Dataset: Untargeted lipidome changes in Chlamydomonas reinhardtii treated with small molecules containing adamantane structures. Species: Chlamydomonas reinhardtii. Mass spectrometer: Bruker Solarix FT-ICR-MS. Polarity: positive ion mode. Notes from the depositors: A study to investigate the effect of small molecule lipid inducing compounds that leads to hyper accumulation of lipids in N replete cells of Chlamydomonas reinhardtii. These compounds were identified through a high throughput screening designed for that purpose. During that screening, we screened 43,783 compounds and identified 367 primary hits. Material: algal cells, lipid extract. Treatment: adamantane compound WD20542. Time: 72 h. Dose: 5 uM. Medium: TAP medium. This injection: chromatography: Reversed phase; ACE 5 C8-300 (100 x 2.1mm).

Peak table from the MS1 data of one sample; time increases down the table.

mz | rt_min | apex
1940.741 | 14.40 | 4.6e6
1924.076 | 14.40 | 2.9e6
1932.370 | 14.43 | 5.1e6
1928.203 | 14.43 | 4.2e6
1932.416 | 14.52 | 4.9e6
1924.111 | 14.52 | 2.8e6
1940.779 | 14.53 | 4.6e6
1944.990 | 14.53 | 2.8e6
645.591 | 14.54 | 2.2e6
645.442 | 14.62 | 2.9e6
645.515 | 14.70 | 2.5e6
1924.122 | 14.71 | 2.9e6
1944.998 | 14.71 | 2.9e6
645.571 | 14.75 | 2.7e6
1932.420 | 14.90 | 5.1e6
1928.263 | 14.90 | 4.2e6
645.445 | 14.92 | 2.5e6
644.976 | 14.92 | 2.1e6
645.905 | 14.92 | 2.1e6
645.415 | 14.94 | 2.5e6
645.879 | 14.94 | 1.9e6
1936.596 | 14.97 | 5.6e6
766.447 | 15.03 | 2.5e6
810.503 | 15.07 | 3.0e6
766.399 | 15.07 | 1.7e6
854.479 | 15.07 | 1.7e6
854.527 | 15.08 | 2.2e6
766.511 | 15.08 | 1.7e6
766.484 | 15.09 | 3.4e6
1945.034 | 15.10 | 2.7e6
645.544 | 15.10 | 2.1e6
678.375 | 15.10 | 1.9e6
1940.831 | 15.11 | 4.4e6
722.462 | 15.11 | 3.6e6
722.387 | 15.11 | 2.1e6
722.487 | 15.11 | 1.8e6
678.439 | 15.12 | 3.4e6
645.492 | 15.13 | 2.8e6
634.417 | 15.14 | 3.2e6
678.416 | 15.15 | 3.1e6
634.395 | 15.15 | 2.6e6
634.362 | 15.15 | 1.7e6
1932.452 | 15.19 | 5.0e6
1924.156 | 15.19 | 2.8e6
645.426 | 15.19 | 2.4e6
1928.265 | 15.23 | 4.4e6
1924.122 | 15.23 | 2.9e6
645.564 | 15.26 | 2.3e6
645.438 | 15.29 | 2.8e6
1945.000 | 15.38 | 2.8e6
645.530 | 15.44 | 2.0e6
1932.422 | 15.50 | 5.2e6
645.595 | 15.53 | 2.5e6
1940.824 | 15.55 | 4.7e6
645.643 | 15.55 | 2.8e6
646.108 | 15.55 | 2.2e6
1936.630 | 15.57 | 5.5e6
1932.455 | 15.63 | 5.0e6
1945.036 | 15.66 | 2.8e6
1924.159 | 15.69 | 3.0e6
1945.006 | 15.74 | 2.8e6
1932.427 | 15.82 | 5.2e6
645.541 | 15.83 | 2.8e6
646.009 | 15.83 | 2.2e6
645.078 | 15.83 | 2.2e6
1928.271 | 15.87 | 4.3e6
1945.003 | 16.05 | 2.9e6
1940.801 | 16.06 | 4.5e6
1924.132 | 16.06 | 2.9e6
1936.623 | 16.07 | 5.5e6
609.218 | 16.10 | 2.2e6
609.188 | 16.15 | 2.4e6
609.258 | 16.15 | 2.0e6
1940.783 | 16.16 | 4.4e6
1932.413 | 16.17 | 4.9e6
1201.427 | 16.18 | 4.9e6
1201.214 | 16.18 | 1.9e6
645.559 | 16.26 | 2.3e6
646.025 | 16.26 | 1.8e6
645.092 | 16.26 | 1.7e6
1928.256 | 16.27 | 4.2e6
1924.115 | 16.27 | 2.8e6
1944.995 | 16.28 | 2.8e6
645.541 | 16.28 | 2.1e6
645.983 | 16.34 | 1.8e6
1187.334 | 16.38 | 2.9e6
1778.664 | 16.38 | 2.2e6
296.619 | 16.40 | 7.8e6
296.627 | 16.40 | 2.4e6
593.165 | 16.40 | 2.2e6
592.738 | 16.40 | 1.9e6
592.697 | 16.41 | 5.9e6
1186.332 | 16.42 | 6.4e6
592.747 | 16.42 | 2.0e6
595.256 | 16.42 | 1.8e6
1777.496 | 16.42 | 1.7e6
1188.442 | 16.43 | 3.1e6
645.583 | 16.44 | 2.3e6
594.251 | 16.47 | 5.1e6
1928.239 | 16.51 | 4.2e6
